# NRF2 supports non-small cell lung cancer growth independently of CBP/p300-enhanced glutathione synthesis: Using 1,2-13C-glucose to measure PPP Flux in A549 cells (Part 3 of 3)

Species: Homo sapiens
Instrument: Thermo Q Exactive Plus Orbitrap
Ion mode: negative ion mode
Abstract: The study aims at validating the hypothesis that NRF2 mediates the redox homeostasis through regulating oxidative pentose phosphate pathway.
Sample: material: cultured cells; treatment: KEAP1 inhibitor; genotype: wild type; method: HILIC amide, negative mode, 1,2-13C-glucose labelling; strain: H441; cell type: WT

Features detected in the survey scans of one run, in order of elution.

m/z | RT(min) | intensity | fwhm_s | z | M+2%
96.921 | 3.18 | 4.4e6 | 1 | - | -
96.968 | 3.18 | 3.9e6 | 3 | - | -
303.003 | 3.18 | 2.6e6 | 2 | - | -
135.894 | 3.18 | 1.6e6 | 3 | 1 | 36
103.039 | 3.18 | 1.5e6 | 3 | - | -
87.008 | 3.18 | 1.3e6 | 30 | - | -
152.883 | 3.18 | 1.1e6 | 3 | - | -
270.976 | 3.18 | 1.0e6 | 1 | - | -
224.018 | 3.18 | 9.9e5 | 2 | - | -
125.899 | 3.18 | 9.0e5 | 2 | - | -
265.066 | 3.18 | 8.7e5 | 1 | - | -
266.804 | 3.18 | 7.6e5 | 3 | - | -
136.060 | 3.18 | 7.2e5 | 3 | - | -
217.034 | 3.18 | 6.6e5 | 2 | - | -
210.842 | 3.18 | 4.3e5 | 2 | - | -
250.982 | 3.18 | 3.4e5 | 8 | - | -
259.040 | 3.18 | 3.3e5 | 3 | - | -
265.038 | 3.18 | 3.2e5 | 1 | - | -
172.024 | 3.18 | 3.0e5 | 3 | - | -
208.934 | 3.18 | 3.1e6 | 1 | - | -
116.971 | 3.18 | 1.6e6 | 3 | - | -
268.801 | 3.18 | 1.4e6 | 2 | - | -
346.872 | 3.18 | 1.3e6 | 3 | - | -
210.931 | 3.18 | 1.1e6 | 1 | - | -
150.886 | 3.18 | 1.0e6 | 2 | - | -
348.870 | 3.18 | 9.2e5 | 3 | - | -
270.798 | 3.18 | 8.8e5 | 2 | - | -
275.036 | 3.18 | 8.0e5 | 2 | - | -
132.899 | 3.18 | 7.6e5 | 3 | - | -
229.155 | 3.18 | 7.4e5 | 2 | - | -
132.945 | 3.18 | 7.2e5 | 1 | - | -
129.055 | 3.18 | 5.5e5 | 8 | - | -
88.003 | 3.18 | 4.7e5 | 10 | - | -
276.978 | 3.18 | 4.4e5 | 2 | - | -
273.030 | 3.18 | 3.9e5 | 3 | - | -
398.104 | 3.18 | 3.4e5 | 2 | - | -
272.795 | 3.18 | 3.0e5 | 3 | - | -
136.891 | 3.19 | 4.0e6 | 21 | - | -
303.013 | 3.19 | 1.9e6 | 1 | - | -
155.045 | 3.19 | 1.6e6 | 2 | - | -
169.833 | 3.19 | 1.5e6 | 2 | - | -
125.899 | 3.19 | 1.2e6 | 2 | - | -
270.058 | 3.19 | 1.2e6 | 2 | - | -
167.836 | 3.19 | 1.2e6 | 2 | - | -
215.032 | 3.19 | 9.7e5 | 6 | - | -
171.831 | 3.19 | 8.8e5 | 1 | - | -
227.032 | 3.19 | 8.6e5 | 2 | - | -
225.010 | 3.19 | 7.8e5 | 1 | - | -
371.105 | 3.19 | 7.3e5 | 2 | - | -
305.010 | 3.19 | 6.9e5 | 2 | - | -
271.062 | 3.19 | 6.4e5 | 2 | - | -
118.968 | 3.19 | 6.2e5 | 4 | - | -
272.065 | 3.19 | 6.0e5 | 2 | - | -
185.045 | 3.19 | 6.0e5 | 2 | - | -
223.798 | 3.19 | 5.4e5 | 1 | - | -
286.051 | 3.19 | 5.0e5 | 2 | - | -
296.029 | 3.19 | 4.9e5 | 2 | - | -
113.034 | 3.19 | 4.6e5 | 3 | - | -
321.024 | 3.19 | 4.4e5 | 2 | - | -
95.951 | 3.19 | 4.4e5 | 3 | - | -
217.039 | 3.19 | 4.3e5 | 3 | - | -
273.068 | 3.19 | 4.1e5 | 2 | - | -
300.068 | 3.19 | 4.0e5 | 2 | - | -
202.108 | 3.19 | 3.9e5 | 3 | - | -
84.950 | 3.19 | 3.8e5 | 3 | - | -
272.055 | 3.19 | 3.7e5 | 2 | - | -
373.102 | 3.19 | 3.5e5 | 2 | - | -
217.029 | 3.19 | 3.5e5 | 6 | - | -
326.760 | 3.19 | 3.5e5 | 2 | - | -
342.078 | 3.19 | 3.5e5 | 2 | - | -
273.058 | 3.19 | 3.2e5 | 2 | - | -
111.055 | 3.19 | 3.0e5 | 3 | - | -
442.142 | 3.19 | 3.0e5 | 1 | - | -
134.046 | 3.19 | 4.7e6 | 7 | - | -
114.935 | 3.19 | 2.9e6 | 1 | - | -
294.032 | 3.19 | 1.0e6 | 2 | - | -
269.055 | 3.19 | 8.2e5 | 2 | - | -
173.004 | 3.19 | 5.9e5 | 2 | - | -
135.970 | 3.19 | 5.8e5 | 8 | - | -
217.108 | 3.19 | 3.9e5 | 3 | - | -
143.045 | 3.19 | 3.8e5 | 3 | - | -
165.018 | 3.19 | 3.5e5 | 4 | - | -
213.004 | 3.19 | 3.4e5 | 1 | - | -
241.217 | 3.19 | 3.4e5 | 4 | - | -
257.043 | 3.19 | 3.0e5 | 1 | - | -
194.993 | 3.19 | 3.0e5 | 1 | - | -
170.023 | 3.19 | 3.0e5 | 2 | - | -
328.757 | 3.19 | 2.9e5 | 2 | - | -
255.233 | 3.20 | 2.2e6 | 7 | 1 | -
148.979 | 3.20 | 9.6e5 | 8 | - | -
401.078 | 3.20 | 4.6e5 | 2 | - | -
123.055 | 3.20 | 3.2e5 | 9 | - | -
171.027 | 3.20 | 4.5e6 | 4 | - | -
142.019 | 3.20 | 1.1e6 | 3 | - | -
194.905 | 3.20 | 8.2e5 | 2 | - | -
288.986 | 3.20 | 3.6e5 | 3 | - | -
281.249 | 3.20 | 3.3e5 | 4 | - | -
61.017 | 3.21 | 4.8e6 | 3 | - | -
123.901 | 3.21 | 3.1e6 | 3 | - | -
173.033 | 3.21 | 2.6e6 | 3 | - | -
61.987 | 3.21 | 2.5e6 | 5 | - | -
116.927 | 3.21 | 2.0e6 | 2 | - | -
283.264 | 3.21 | 1.4e6 | 8 | 1 | -
127.896 | 3.21 | 5.4e5 | 7 | - | -
103.002 | 3.21 | 5.3e5 | 2 | - | -
101.060 | 3.21 | 3.5e5 | 4 | - | -
95.980 | 3.21 | 3.1e5 | 3 | - | -
146.982 | 3.22 | 2.4e6 | 14 | - | -
119.946 | 3.22 | 5.8e5 | 6 | - | -
150.986 | 3.22 | 5.0e5 | 7 | - | -
172.030 | 3.22 | 4.1e5 | 4 | - | -
227.201 | 3.22 | 3.4e5 | 6 | - | -
114.935 | 3.22 | 3.2e6 | 2 | - | -
89.020 | 3.22 | 2.1e6 | 6 | - | -
155.001 | 3.22 | 1.4e6 | 7 | - | -
112.050 | 3.22 | 3.3e5 | 12 | - | -
146.965 | 3.23 | 1.4e6 | 4 | - | -
125.899 | 3.23 | 1.2e6 | 6 | - | -
144.102 | 3.23 | 6.4e5 | 3 | - | -
73.028 | 3.23 | 5.5e5 | 7 | - | -
157.122 | 3.23 | 3.1e5 | 5 | - | -
65.013 | 3.23 | 1.8e6 | 16 | - | -
119.016 | 3.23 | 4.7e5 | 9 | - | -
89.051 | 3.24 | 1.8e6 | 1 | - | -
185.154 | 3.24 | 3.0e5 | 6 | - | -
89.015 | 3.24 | 7.3e5 | 7 | - | -
297.280 | 3.24 | 3.4e5 | 6 | - | -
61.017 | 3.24 | 3.7e6 | 1 | - | -
185.118 | 3.24 | 3.1e5 | 5 | - | -
229.048 | 3.25 | 3.8e5 | 4 | - | -
269.249 | 3.26 | 3.8e5 | 6 | - | -
248.986 | 3.26 | 3.3e5 | 9 | - | -
61.987 | 3.27 | 1.6e6 | 8 | - | -
114.935 | 3.28 | 3.4e6 | 4 | 1 | 47
337.906 | 3.28 | 8.9e5 | 17 | - | -
112.984 | 3.29 | 3.5e6 | 3 | - | -
270.058 | 3.29 | 3.0e6 | 5 | - | -
134.894 | 3.29 | 2.3e6 | 1 | - | -
271.061 | 3.29 | 1.6e6 | 5 | - | -
208.934 | 3.29 | 1.3e6 | 1 | - | -
258.056 | 3.29 | 1.2e6 | 1 | - | -
261.055 | 3.29 | 1.1e6 | 1 | - | -
272.055 | 3.29 | 9.0e5 | 5 | - | -
190.038 | 3.29 | 7.1e5 | 5 | - | -
136.891 | 3.29 | 5.8e5 | 2 | - | -
300.996 | 3.29 | 4.9e5 | 2 | - | -
274.062 | 3.29 | 4.3e5 | 4 | - | -
197.807 | 3.29 | 4.2e5 | 2 | - | -
295.040 | 3.29 | 3.6e5 | 1 | - | -
275.065 | 3.29 | 3.5e5 | 5 | - | -
135.894 | 3.29 | 3.1e5 | 1 | - | -
60.016 | 3.31 | 4.9e6 | 3 | 1 | -
125.899 | 3.31 | 1.1e6 | 2 | - | -
273.068 | 3.31 | 7.2e5 | 5 | - | -
272.065 | 3.32 | 1.1e6 | 5 | - | -
233.078 | 3.32 | 6.5e5 | 5 | - | -
297.077 | 3.32 | 5.5e5 | 5 | - | -
273.059 | 3.32 | 4.5e5 | 5 | - | -
329.130 | 3.32 | 3.8e5 | 3 | - | -
154.070 | 3.32 | 3.2e5 | 2 | - | -
234.081 | 3.32 | 2.4e6 | 4 | - | -
144.049 | 3.32 | 2.2e6 | 4 | - | -
235.084 | 3.32 | 1.2e6 | 4 | - | -
236.088 | 3.32 | 9.4e5 | 3 | - | -
269.055 | 3.32 | 6.5e5 | 5 | - | -
127.896 | 3.32 | 5.2e5 | 11 | - | -
143.045 | 3.32 | 5.2e5 | 4 | - | -
324.113 | 3.33 | 2.5e6 | 3 | - | -
326.120 | 3.33 | 2.1e6 | 4 | - | -
325.117 | 3.33 | 1.6e6 | 3 | - | -
145.052 | 3.33 | 1.1e6 | 3 | - | -
237.091 | 3.33 | 6.8e5 | 4 | - | -
323.110 | 3.33 | 6.6e5 | 3 | - | -
140.985 | 3.33 | 5.3e5 | 10 | - | -
112.984 | 3.33 | 4.6e6 | 3 | - | -
189.055 | 3.33 | 4.7e5 | 2 | - | -
166.050 | 3.33 | 3.5e5 | 5 | - | -
328.127 | 3.33 | 6.4e5 | 3 | - | -
187.097 | 3.33 | 5.1e5 | 6 | - | -
327.123 | 3.34 | 1.1e6 | 4 | - | -
152.064 | 3.34 | 3.6e6 | 4 | 1 | 14
188.041 | 3.35 | 1.9e6 | 5 | - | -
244.103 | 3.35 | 1.9e6 | 4 | 1 | 16
187.048 | 3.35 | 5.7e5 | 11 | - | -
250.082 | 3.35 | 3.9e5 | 4 | - | -
127.000 | 3.35 | 4.4e6 | 5 | - | -
123.901 | 3.35 | 2.5e6 | 1 | - | -
242.096 | 3.36 | 2.2e6 | 4 | - | -
198.069 | 3.36 | 8.4e5 | 4 | 1 | 22
189.055 | 3.36 | 5.3e5 | 6 | - | -
245.975 | 3.36 | 4.8e5 | 15 | - | -
174.001 | 3.36 | 3.3e6 | 9 | - | -
243.099 | 3.36 | 8.7e5 | 7 | - | -
176.008 | 3.37 | 2.0e6 | 13 | 1 | -
125.899 | 3.37 | 1.1e6 | 7 | - | -
146.081 | 3.38 | 4.1e5 | 3 | - | -
330.117 | 3.39 | 2.5e6 | 2 | 1 | -
332.124 | 3.39 | 1.7e6 | 2 | 1 | -
339.904 | 3.39 | 4.4e5 | 10 | - | -
151.060 | 3.40 | 1.1e6 | 4 | - | -
